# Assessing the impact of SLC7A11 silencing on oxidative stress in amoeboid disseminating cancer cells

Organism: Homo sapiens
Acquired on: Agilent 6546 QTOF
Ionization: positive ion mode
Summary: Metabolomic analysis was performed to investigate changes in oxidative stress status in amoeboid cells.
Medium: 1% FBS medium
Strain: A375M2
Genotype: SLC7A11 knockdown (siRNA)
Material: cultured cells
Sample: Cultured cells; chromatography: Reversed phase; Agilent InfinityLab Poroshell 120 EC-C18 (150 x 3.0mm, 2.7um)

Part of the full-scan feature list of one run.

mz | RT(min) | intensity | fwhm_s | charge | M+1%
220.934 | 2.92 | 1.4e4 | 5 | - | -
202.924 | 2.92 | 1.2e4 | 5 | - | -
310.890 | 2.92 | 9.6e3 | 5 | - | -
288.909 | 2.92 | 8.6e3 | 16 | - | -
440.849 | 2.92 | 6.4e3 | 3 | - | -
326.866 | 2.92 | 6.3e3 | 4 | - | -
959.958 | 2.92 | 5.6e3 | 12 | - | -
434.846 | 2.92 | 4.5e3 | 4 | - | -
332.872 | 2.94 | 1.3e4 | 3 | - | -
224.905 | 2.94 | 1.1e4 | 5 | - | -
263.145 | 2.94 | 1.1e4 | 6 | - | -
126.127 | 2.94 | 1.0e4 | 6 | - | -
348.849 | 2.94 | 7.2e3 | 3 | - | -
328.269 | 2.94 | 7.0e3 | 5 | - | -
552.810 | 2.94 | 7.0e3 | 6 | - | -
356.907 | 2.94 | 6.7e3 | 3 | - | -
400.860 | 2.94 | 6.4e3 | 6 | - | -
484.823 | 2.94 | 6.1e3 | 5 | - | -
144.101 | 2.94 | 5.7e3 | 4 | - | -
536.835 | 2.94 | 5.4e3 | 4 | - | -
262.149 | 2.94 | 4.7e3 | 4 | - | -
218.185 | 2.94 | 4.5e3 | 3 | - | -
416.843 | 2.94 | 4.1e3 | 19 | - | -
160.180 | 2.94 | 4.0e3 | 15 | - | -
164.919 | 2.96 | 1.7e4 | 7 | - | -
288.920 | 2.96 | 9.8e3 | 5 | - | -
272.943 | 2.96 | 9.2e3 | 4 | - | -
600.280 | 2.96 | 7.9e3 | 4 | - | -
332.884 | 2.96 | 7.8e3 | 7 | - | -
740.801 | 2.96 | 6.0e3 | 5 | - | -
424.893 | 2.96 | 5.9e3 | 4 | - | -
191.076 | 2.96 | 5.2e3 | 8 | - | -
688.782 | 2.96 | 4.6e3 | 6 | - | -
926.817 | 2.96 | 4.0e3 | 4 | - | -
162.950 | 2.97 | 7.1e3 | 6 | - | -
776.801 | 2.97 | 5.0e3 | 3 | - | -
468.858 | 2.97 | 4.6e3 | 5 | - | -
300.896 | 2.97 | 4.4e3 | 13 | - | -
620.801 | 2.97 | 4.3e3 | 6 | - | -
884.822 | 2.97 | 4.1e3 | 4 | - | -
974.808 | 2.99 | 1.9e4 | 5 | 1 | 22
1042.795 | 2.99 | 1.4e4 | 5 | - | -
786.822 | 2.99 | 1.0e4 | 5 | - | -
378.898 | 2.99 | 9.5e3 | 6 | - | -
514.871 | 2.99 | 9.1e3 | 6 | - | -
718.834 | 2.99 | 8.9e3 | 5 | - | -
582.859 | 2.99 | 8.3e3 | 5 | - | -
846.744 | 2.99 | 7.5e3 | 8 | - | -
302.853 | 2.99 | 6.8e3 | 5 | - | -
106.950 | 2.99 | 6.0e3 | 6 | - | -
370.840 | 2.99 | 5.2e3 | 6 | - | -
280.871 | 2.99 | 4.8e3 | 7 | - | -
438.826 | 2.99 | 4.7e3 | 5 | - | -
1012.751 | 2.99 | 4.5e3 | 5 | - | -
868.797 | 2.99 | 4.4e3 | 4 | - | -
174.937 | 2.99 | 4.4e3 | 5 | - | -
506.813 | 2.99 | 4.0e3 | 5 | - | -
1004.766 | 2.99 | 3.9e3 | 4 | - | -
1246.745 | 2.99 | 3.8e3 | 4 | - | -
1126.756 | 2.99 | 3.8e3 | 4 | - | -
966.750 | 3.01 | 1.4e4 | 4 | - | -
1034.736 | 3.01 | 1.4e4 | 5 | 1 | 23
446.885 | 3.01 | 1.1e4 | 5 | - | -
1110.781 | 3.01 | 1.1e4 | 5 | - | -
854.807 | 3.01 | 1.0e4 | 5 | - | -
294.937 | 3.01 | 9.3e3 | 5 | - | -
1102.721 | 3.01 | 9.1e3 | 4 | - | -
1170.712 | 3.01 | 8.3e3 | 4 | - | -
922.793 | 3.01 | 7.6e3 | 5 | - | -
846.751 | 3.01 | 7.6e3 | 6 | - | -
710.774 | 3.01 | 7.5e3 | 4 | - | -
650.847 | 3.01 | 7.4e3 | 5 | - | -
778.761 | 3.01 | 7.2e3 | 6 | - | -
914.730 | 3.01 | 6.3e3 | 5 | - | -
990.780 | 3.01 | 6.1e3 | 5 | - | -
982.721 | 3.01 | 6.0e3 | 5 | - | -
1178.768 | 3.01 | 5.9e3 | 4 | - | -
1050.714 | 3.01 | 4.7e3 | 6 | - | -
1058.767 | 3.01 | 4.6e3 | 4 | - | -
1306.687 | 3.01 | 4.4e3 | 4 | - | -
1038.757 | 3.01 | 3.8e3 | 4 | - | -
122.924 | 3.02 | 4.3e3 | 6 | - | -
798.794 | 3.04 | 1.7e4 | 3 | - | -
458.859 | 3.04 | 1.6e4 | 4 | - | -
202.884 | 3.04 | 8.5e3 | 4 | - | -
804.757 | 3.04 | 5.7e3 | 3 | - | -
826.743 | 3.04 | 5.6e3 | 4 | - | -
288.859 | 3.06 | 1.3e4 | 4 | - | -
328.851 | 3.06 | 1.3e4 | 4 | - | -
180.902 | 3.06 | 7.2e3 | 6 | - | -
244.869 | 3.08 | 1.0e4 | 4 | - | -
216.921 | 3.08 | 8.0e3 | 4 | - | -
256.819 | 3.14 | 7.1e3 | 4 | - | -
112.895 | 3.14 | 6.1e3 | 5 | - | -
254.822 | 3.14 | 3.8e3 | 4 | - | -
110.071 | 3.16 | 5.3e3 | 3 | - | -
239.105 | 3.18 | 1.4e4 | 3 | 1 | 19
146.981 | 3.18 | 1.1e4 | 4 | - | -
261.087 | 3.18 | 1.1e4 | 4 | - | -
169.985 | 3.18 | 8.0e3 | 5 | - | -
180.903 | 3.18 | 6.9e3 | 6 | - | -
260.026 | 3.18 | 5.0e3 | 5 | - | -
246.180 | 3.19 | 4.7e3 | 7 | - | -
191.039 | 3.21 | 1.7e4 | 6 | - | -
199.035 | 3.21 | 8.0e3 | 7 | - | -
794.293 | 3.21 | 5.9e3 | 3 | - | -
553.167 | 3.21 | 5.4e3 | 4 | - | -
400.049 | 3.23 | 1.1e4 | 4 | - | -
240.098 | 3.23 | 8.9e3 | 8 | - | -
296.064 | 3.24 | 1.7e4 | 9 | 1 | 13
169.057 | 3.24 | 4.9e3 | 11 | - | -
164.028 | 3.24 | 4.9e3 | 4 | - | -
589.042 | 3.28 | 4.4e3 | 6 | - | -
633.004 | 3.28 | 3.9e3 | 6 | - | -
130.049 | 3.29 | 1.6e4 | 7 | - | -
205.067 | 3.29 | 8.0e3 | 6 | - | -
611.023 | 3.29 | 7.2e3 | 6 | 1 | 28
186.015 | 3.29 | 6.7e3 | 5 | - | -
311.982 | 3.29 | 6.5e3 | 6 | - | -
174.997 | 3.29 | 4.4e3 | 6 | - | -
596.035 | 3.29 | 4.3e3 | 5 | - | -
502.998 | 3.29 | 4.3e3 | 5 | - | -
449.124 | 3.29 | 3.8e3 | 6 | - | -
129.138 | 3.31 | 1.8e4 | 8 | - | -
142.947 | 3.31 | 1.7e4 | 7 | - | -
112.111 | 3.31 | 1.7e4 | 19 | 1 | 14
333.963 | 3.31 | 1.7e4 | 6 | - | -
212.042 | 3.31 | 1.6e4 | 4 | - | -
383.039 | 3.31 | 1.3e4 | 5 | - | -
405.021 | 3.31 | 1.2e4 | 5 | - | -
148.060 | 3.31 | 9.3e3 | 5 | - | -
355.041 | 3.31 | 6.0e3 | 6 | - | -
389.968 | 3.31 | 5.9e3 | 6 | - | -
524.979 | 3.31 | 5.8e3 | 5 | - | -
186.006 | 3.31 | 4.8e3 | 8 | - | -
453.920 | 3.31 | 4.5e3 | 6 | - | -
237.995 | 3.31 | 4.5e3 | 5 | - | -
531.909 | 3.31 | 4.3e3 | 6 | - | -
574.054 | 3.31 | 4.2e3 | 5 | - | -
234.024 | 3.31 | 3.9e3 | 6 | - | -
136.047 | 3.33 | 8.9e3 | 6 | - | -
411.950 | 3.33 | 7.3e3 | 5 | - | -
229.979 | 3.33 | 5.2e3 | 7 | - | -
207.988 | 3.33 | 5.0e3 | 8 | - | -
553.889 | 3.33 | 4.2e3 | 6 | - | -
108.044 | 3.34 | 6.8e3 | 5 | - | -
433.932 | 3.34 | 6.5e3 | 7 | - | -
110.059 | 3.34 | 6.4e3 | 9 | - | -
362.874 | 3.34 | 6.3e3 | 16 | - | -
271.964 | 3.34 | 6.3e3 | 6 | - | -
355.945 | 3.34 | 6.3e3 | 9 | - | -
125.046 | 3.34 | 6.1e3 | 6 | - | -
119.060 | 3.36 | 1.2e4 | 6 | - | -
219.025 | 3.36 | 4.1e3 | 6 | - | -
109.075 | 3.36 | 4.0e3 | 5 | - | -
204.086 | 3.38 | 7.6e3 | 7 | - | -
668.016 | 3.38 | 7.4e3 | 6 | 1 | 31
849.992 | 3.38 | 6.6e3 | 5 | - | -
793.987 | 3.38 | 5.9e3 | 6 | - | -
871.975 | 3.38 | 5.5e3 | 5 | - | -
828.014 | 3.38 | 4.9e3 | 5 | - | -
850.001 | 3.38 | 4.8e3 | 6 | - | -
793.997 | 3.38 | 4.6e3 | 7 | - | -
893.953 | 3.38 | 4.6e3 | 5 | - | -
690.003 | 3.38 | 4.5e3 | 5 | - | -
696.013 | 3.38 | 4.4e3 | 5 | - | -
448.971 | 3.38 | 4.2e3 | 8 | - | -
186.075 | 3.38 | 4.1e3 | 9 | - | -
162.950 | 3.38 | 3.9e3 | 7 | - | -
608.084 | 3.38 | 3.8e3 | 5 | - | -
646.033 | 3.39 | 6.2e3 | 6 | - | -
731.989 | 3.39 | 5.4e3 | 5 | - | -
893.965 | 3.39 | 4.0e3 | 5 | - | -
264.898 | 3.41 | 1.2e4 | 13 | - | -
200.138 | 3.43 | 1.3e4 | 9 | - | -
113.029 | 3.43 | 1.1e4 | 6 | - | -
224.905 | 3.43 | 9.7e3 | 14 | - | -
568.182 | 3.43 | 5.7e3 | 6 | - | -
384.856 | 3.43 | 3.8e3 | 14 | - | -
183.112 | 3.44 | 1.5e4 | 11 | 1 | 11
274.091 | 3.44 | 1.4e4 | 5 | 1 | 14
292.101 | 3.44 | 1.3e4 | 6 | - | -
348.060 | 3.44 | 7.9e3 | 5 | - | -
155.081 | 3.44 | 7.8e3 | 16 | - | -
370.049 | 3.44 | 7.6e3 | 6 | - | -
552.020 | 3.44 | 6.8e3 | 7 | - | -
546.003 | 3.44 | 5.8e3 | 5 | - | -
574.003 | 3.44 | 5.5e3 | 7 | - | -
474.034 | 3.44 | 5.3e3 | 5 | - | -
530.037 | 3.44 | 5.3e3 | 6 | - | -
524.021 | 3.44 | 5.0e3 | 7 | - | -
244.077 | 3.44 | 5.0e3 | 6 | - | -
412.033 | 3.44 | 4.9e3 | 6 | - | -
214.070 | 3.44 | 4.0e3 | 3 | - | -
129.065 | 3.46 | 1.6e4 | 5 | - | -
365.103 | 3.48 | 5.3e3 | 15 | - | -
214.927 | 3.48 | 4.3e3 | 5 | - | -
220.944 | 3.48 | 3.9e3 | 24 | - | -
892.286 | 3.49 | 6.0e3 | 7 | 1 | 51
356.857 | 3.49 | 5.2e3 | 13 | - | -
